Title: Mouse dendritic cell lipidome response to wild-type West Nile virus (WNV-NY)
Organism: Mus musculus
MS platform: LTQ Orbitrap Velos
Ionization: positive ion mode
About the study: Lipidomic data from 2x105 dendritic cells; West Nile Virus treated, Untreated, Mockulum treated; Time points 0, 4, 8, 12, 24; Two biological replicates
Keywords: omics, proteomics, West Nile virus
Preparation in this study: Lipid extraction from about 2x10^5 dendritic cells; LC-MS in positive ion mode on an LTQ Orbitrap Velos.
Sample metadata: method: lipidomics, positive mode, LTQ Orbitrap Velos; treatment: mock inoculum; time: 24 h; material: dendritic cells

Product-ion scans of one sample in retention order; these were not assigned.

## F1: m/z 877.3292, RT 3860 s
mz = 241.123 abundance = 215 / mz = 270.211 abundance = 516 / mz = 281.258 abundance = 100 / mz = 311.293 abundance = 85 / mz = 382.224 abundance = 1000 / mz = 383.309 abundance = 176 / mz = 578.640 abundance = 108 / mz = 588.282 abundance = 119 / mz = 602.414 abundance = 317 / mz = 603.588 abundance = 131 / mz = 658.516 abundance = 609 / mz = 659.508 abundance = 195 / mz = 805.850 abundance = 87 / mz = 820.211 abundance = 182 / mz = 820.872 abundance = 152 / mz = 821.668 abundance = 416 / mz = 859.586 abundance = 352 / mz = 860.666 abundance = 202

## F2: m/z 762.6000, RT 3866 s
mz = 125.001 abundance = 21 / mz = 184.075 abundance = 1000 / mz = 185.079 abundance = 232 / mz = 186.079 abundance = 90 / mz = 315.312 abundance = 63 / mz = 316.315 abundance = 59

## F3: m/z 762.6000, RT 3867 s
mz = 184.026 abundance = 1000 / mz = 185.021 abundance = 268 / mz = 186.028 abundance = 79 / mz = 315.276 abundance = 36 / mz = 378.323 abundance = 49 / mz = 385.255 abundance = 22 / mz = 744.553 abundance = 23

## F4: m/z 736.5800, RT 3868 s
mz = 125.001 abundance = 21 / mz = 184.075 abundance = 1000 / mz = 185.079 abundance = 251 / mz = 186.079 abundance = 106

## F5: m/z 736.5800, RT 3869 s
mz = 184.013 abundance = 1000 / mz = 185.004 abundance = 288 / mz = 185.972 abundance = 100 / mz = 704.305 abundance = 26 / mz = 719.526 abundance = 22

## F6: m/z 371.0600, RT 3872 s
mz = 116.969 abundance = 130 / mz = 118.985 abundance = 21 / mz = 159.016 abundance = 27 / mz = 192.899 abundance = 22 / mz = 195.038 abundance = 1000 / mz = 252.957 abundance = 23 / mz = 268.952 abundance = 80 / mz = 310.999 abundance = 104 / mz = 329.010 abundance = 139 / mz = 353.047 abundance = 47 / mz = 371.057 abundance = 81

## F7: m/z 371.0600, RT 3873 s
mz = 128.961 abundance = 68 / mz = 147.040 abundance = 57 / mz = 160.960 abundance = 24 / mz = 194.974 abundance = 206 / mz = 203.078 abundance = 21 / mz = 241.123 abundance = 53 / mz = 259.239 abundance = 173 / mz = 269.024 abundance = 26 / mz = 294.938 abundance = 116 / mz = 310.949 abundance = 94 / mz = 313.044 abundance = 21 / mz = 328.959 abundance = 1000 / mz = 353.003 abundance = 191 / mz = 355.042 abundance = 184

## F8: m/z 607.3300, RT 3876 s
mz = 223.054 abundance = 156 / mz = 224.057 abundance = 116 / mz = 241.065 abundance = 48 / mz = 242.068 abundance = 58 / mz = 279.117 abundance = 487 / mz = 280.120 abundance = 617 / mz = 281.123 abundance = 315 / mz = 297.127 abundance = 74 / mz = 298.131 abundance = 111 / mz = 299.132 abundance = 57 / mz = 337.187 abundance = 48 / mz = 343.088 abundance = 53 / mz = 344.092 abundance = 76 / mz = 345.094 abundance = 57 / mz = 362.103 abundance = 67 / mz = 495.202 abundance = 71 / mz = 551.266 abundance = 48 / mz = 607.327 abundance = 1000

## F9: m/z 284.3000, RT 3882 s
mz = 125.115 abundance = 30 / mz = 128.122 abundance = 39 / mz = 129.126 abundance = 27 / mz = 156.180 abundance = 31 / mz = 158.097 abundance = 200 / mz = 171.187 abundance = 40 / mz = 172.203 abundance = 48 / mz = 178.108 abundance = 54 / mz = 191.890 abundance = 32 / mz = 199.975 abundance = 32 / mz = 210.812 abundance = 24 / mz = 214.249 abundance = 43 / mz = 222.955 abundance = 26 / mz = 249.223 abundance = 493 / mz = 256.281 abundance = 172 / mz = 266.313 abundance = 260 / mz = 267.314 abundance = 1000 / mz = 267.975 abundance = 41

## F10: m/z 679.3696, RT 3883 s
mz = 309.288 abundance = 1000 / mz = 310.296 abundance = 729 / mz = 311.173 abundance = 51 / mz = 379.421 abundance = 27 / mz = 397.341 abundance = 32 / mz = 437.381 abundance = 27 / mz = 451.470 abundance = 49 / mz = 507.583 abundance = 71 / mz = 523.505 abundance = 34 / mz = 535.537 abundance = 70 / mz = 536.518 abundance = 211 / mz = 537.550 abundance = 33 / mz = 567.460 abundance = 27 / mz = 606.688 abundance = 27 / mz = 607.635 abundance = 38 / mz = 623.469 abundance = 185 / mz = 661.600 abundance = 272 / mz = 662.593 abundance = 187

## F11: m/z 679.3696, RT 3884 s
mz = 292.270 abundance = 32 / mz = 309.242 abundance = 1000 / mz = 310.330 abundance = 822 / mz = 379.301 abundance = 73 / mz = 395.425 abundance = 38 / mz = 423.440 abundance = 75 / mz = 437.487 abundance = 28 / mz = 451.358 abundance = 60 / mz = 507.538 abundance = 84 / mz = 523.560 abundance = 71 / mz = 535.484 abundance = 134 / mz = 536.444 abundance = 283 / mz = 607.676 abundance = 51 / mz = 621.518 abundance = 38 / mz = 623.378 abundance = 192 / mz = 660.612 abundance = 58 / mz = 661.693 abundance = 457 / mz = 662.656 abundance = 170

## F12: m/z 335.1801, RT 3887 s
mz = 193.041 abundance = 28 / mz = 205.098 abundance = 60 / mz = 213.142 abundance = 82 / mz = 215.121 abundance = 105 / mz = 223.008 abundance = 228 / mz = 243.136 abundance = 485 / mz = 249.061 abundance = 28 / mz = 253.278 abundance = 25 / mz = 271.169 abundance = 432 / mz = 272.148 abundance = 21 / mz = 277.114 abundance = 75 / mz = 279.065 abundance = 1000 / mz = 279.924 abundance = 23 / mz = 281.144 abundance = 69 / mz = 305.145 abundance = 32 / mz = 317.285 abundance = 33

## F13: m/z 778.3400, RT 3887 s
mz = 283.336 abundance = 31 / mz = 297.373 abundance = 34 / mz = 364.311 abundance = 78 / mz = 365.309 abundance = 51 / mz = 387.345 abundance = 68 / mz = 388.360 abundance = 37 / mz = 390.346 abundance = 355 / mz = 391.387 abundance = 113 / mz = 392.385 abundance = 237 / mz = 414.418 abundance = 40 / mz = 415.440 abundance = 49 / mz = 507.480 abundance = 44 / mz = 598.751 abundance = 47 / mz = 637.649 abundance = 698 / mz = 638.541 abundance = 58 / mz = 743.658 abundance = 218 / mz = 760.111 abundance = 165 / mz = 761.301 abundance = 1000

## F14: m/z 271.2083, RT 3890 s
mz = 71.078 abundance = 64 / mz = 121.139 abundance = 44 / mz = 145.181 abundance = 35 / mz = 158.188 abundance = 210 / mz = 159.120 abundance = 588 / mz = 173.109 abundance = 27 / mz = 187.207 abundance = 57 / mz = 197.210 abundance = 25 / mz = 199.181 abundance = 27 / mz = 213.149 abundance = 36 / mz = 215.154 abundance = 1000 / mz = 239.191 abundance = 49 / mz = 243.302 abundance = 38 / mz = 253.221 abundance = 69 / mz = 254.299 abundance = 144

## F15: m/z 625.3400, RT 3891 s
mz = 117.011 abundance = 818 / mz = 118.014 abundance = 201 / mz = 165.032 abundance = 99 / mz = 324.184 abundance = 88 / mz = 325.184 abundance = 108 / mz = 353.190 abundance = 88 / mz = 354.192 abundance = 181 / mz = 355.196 abundance = 194 / mz = 361.100 abundance = 158 / mz = 362.102 abundance = 376 / mz = 363.105 abundance = 227 / mz = 373.206 abundance = 89 / mz = 388.155 abundance = 143 / mz = 389.158 abundance = 142 / mz = 417.163 abundance = 340 / mz = 418.166 abundance = 1000 / mz = 419.170 abundance = 938 / mz = 625.335 abundance = 596

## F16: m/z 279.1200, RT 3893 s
mz = 159.125 abundance = 36 / mz = 187.110 abundance = 65 / mz = 193.121 abundance = 37 / mz = 197.206 abundance = 34 / mz = 199.162 abundance = 32 / mz = 205.034 abundance = 128 / mz = 215.155 abundance = 320 / mz = 221.144 abundance = 26 / mz = 223.057 abundance = 1000 / mz = 225.133 abundance = 29 / mz = 261.215 abundance = 43 / mz = 279.118 abundance = 32

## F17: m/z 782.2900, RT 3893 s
mz = 146.983 abundance = 219 / mz = 184.075 abundance = 1000 / mz = 577.523 abundance = 84 / mz = 599.506 abundance = 222 / mz = 723.499 abundance = 183 / mz = 782.289 abundance = 36

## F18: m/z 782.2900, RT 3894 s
mz = 183.989 abundance = 142 / mz = 599.524 abundance = 179 / mz = 627.611 abundance = 45 / mz = 641.547 abundance = 53 / mz = 723.512 abundance = 1000 / mz = 724.494 abundance = 21

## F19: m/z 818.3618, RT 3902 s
mz = 184.045 abundance = 1000 / mz = 185.045 abundance = 71 / mz = 561.964 abundance = 71 / mz = 611.462 abundance = 60 / mz = 676.635 abundance = 112 / mz = 677.673 abundance = 181 / mz = 757.517 abundance = 128 / mz = 758.540 abundance = 317 / mz = 759.696 abundance = 94 / mz = 762.464 abundance = 89 / mz = 773.871 abundance = 58 / mz = 774.703 abundance = 223 / mz = 775.601 abundance = 74 / mz = 782.291 abundance = 82 / mz = 784.319 abundance = 55 / mz = 799.835 abundance = 131 / mz = 800.829 abundance = 579 / mz = 801.833 abundance = 54

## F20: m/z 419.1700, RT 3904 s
mz = 147.008 abundance = 26 / mz = 164.979 abundance = 20 / mz = 210.946 abundance = 22 / mz = 280.142 abundance = 23 / mz = 305.051 abundance = 22 / mz = 306.033 abundance = 47 / mz = 307.024 abundance = 61 / mz = 361.101 abundance = 55 / mz = 362.101 abundance = 393 / mz = 363.086 abundance = 1000 / mz = 389.143 abundance = 113 / mz = 401.381 abundance = 22

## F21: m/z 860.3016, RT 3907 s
mz = 184.075 abundance = 143 / mz = 314.308 abundance = 988 / mz = 608.019 abundance = 33 / mz = 860.303 abundance = 1000

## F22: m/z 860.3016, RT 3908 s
mz = 184.137 abundance = 107 / mz = 314.304 abundance = 1000 / mz = 315.296 abundance = 137 / mz = 605.637 abundance = 120 / mz = 608.062 abundance = 233 / mz = 620.160 abundance = 62 / mz = 800.599 abundance = 78 / mz = 801.673 abundance = 46 / mz = 803.512 abundance = 78 / mz = 804.517 abundance = 62 / mz = 842.176 abundance = 46 / mz = 842.880 abundance = 64

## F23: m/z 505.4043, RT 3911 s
mz = 165.154 abundance = 53 / mz = 235.206 abundance = 56 / mz = 241.152 abundance = 65 / mz = 263.282 abundance = 48 / mz = 281.186 abundance = 58 / mz = 283.196 abundance = 69 / mz = 393.414 abundance = 51 / mz = 403.489 abundance = 57 / mz = 421.500 abundance = 60 / mz = 434.439 abundance = 58 / mz = 445.334 abundance = 57 / mz = 449.389 abundance = 175 / mz = 455.025 abundance = 53 / mz = 473.921 abundance = 60 / mz = 486.669 abundance = 132 / mz = 487.523 abundance = 1000 / mz = 488.503 abundance = 399 / mz = 497.106 abundance = 79

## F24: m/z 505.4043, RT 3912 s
mz = 227.109 abundance = 44 / mz = 235.031 abundance = 48 / mz = 239.196 abundance = 43 / mz = 267.302 abundance = 83 / mz = 321.338 abundance = 39 / mz = 379.381 abundance = 44 / mz = 393.415 abundance = 55 / mz = 415.322 abundance = 81 / mz = 433.433 abundance = 105 / mz = 445.465 abundance = 53 / mz = 449.542 abundance = 192 / mz = 455.685 abundance = 135 / mz = 469.552 abundance = 83 / mz = 486.390 abundance = 97 / mz = 487.446 abundance = 1000 / mz = 488.367 abundance = 497 / mz = 489.227 abundance = 48 / mz = 497.024 abundance = 78

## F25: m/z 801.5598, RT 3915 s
mz = 184.061 abundance = 77 / mz = 203.160 abundance = 75 / mz = 219.152 abundance = 1000 / mz = 504.287 abundance = 26 / mz = 560.092 abundance = 32 / mz = 616.303 abundance = 32 / mz = 727.851 abundance = 30 / mz = 728.610 abundance = 72 / mz = 741.586 abundance = 25 / mz = 783.149 abundance = 34 / mz = 784.001 abundance = 145 / mz = 784.727 abundance = 257

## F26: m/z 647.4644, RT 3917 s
mz = 147.118 abundance = 7 / mz = 189.166 abundance = 7 / mz = 347.180 abundance = 36 / mz = 385.233 abundance = 12 / mz = 403.244 abundance = 13 / mz = 441.296 abundance = 111 / mz = 442.299 abundance = 22 / mz = 591.402 abundance = 28 / mz = 592.406 abundance = 8 / mz = 647.465 abundance = 1000

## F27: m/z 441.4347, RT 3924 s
mz = 234.187 abundance = 20 / mz = 329.168 abundance = 38 / mz = 369.361 abundance = 147 / mz = 385.260 abundance = 142 / mz = 423.418 abundance = 1000 / mz = 424.400 abundance = 46

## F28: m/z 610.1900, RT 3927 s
mz = 149.046 abundance = 159 / mz = 167.057 abundance = 69 / mz = 221.086 abundance = 232 / mz = 225.045 abundance = 29 / mz = 239.097 abundance = 184 / mz = 267.001 abundance = 23 / mz = 281.054 abundance = 103 / mz = 285.012 abundance = 250 / mz = 299.065 abundance = 222 / mz = 344.980 abundance = 48 / mz = 355.073 abundance = 1000 / mz = 373.083 abundance = 22 / mz = 400.988 abundance = 104 / mz = 415.041 abundance = 109 / mz = 418.999 abundance = 85 / mz = 489.060 abundance = 29

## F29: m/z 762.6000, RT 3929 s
mz = 184.012 abundance = 1000 / mz = 184.997 abundance = 286 / mz = 185.991 abundance = 88 / mz = 315.246 abundance = 23 / mz = 316.338 abundance = 34

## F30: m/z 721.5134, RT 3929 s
mz = 184.075 abundance = 1000 / mz = 185.079 abundance = 128 / mz = 297.841 abundance = 21 / mz = 397.278 abundance = 61
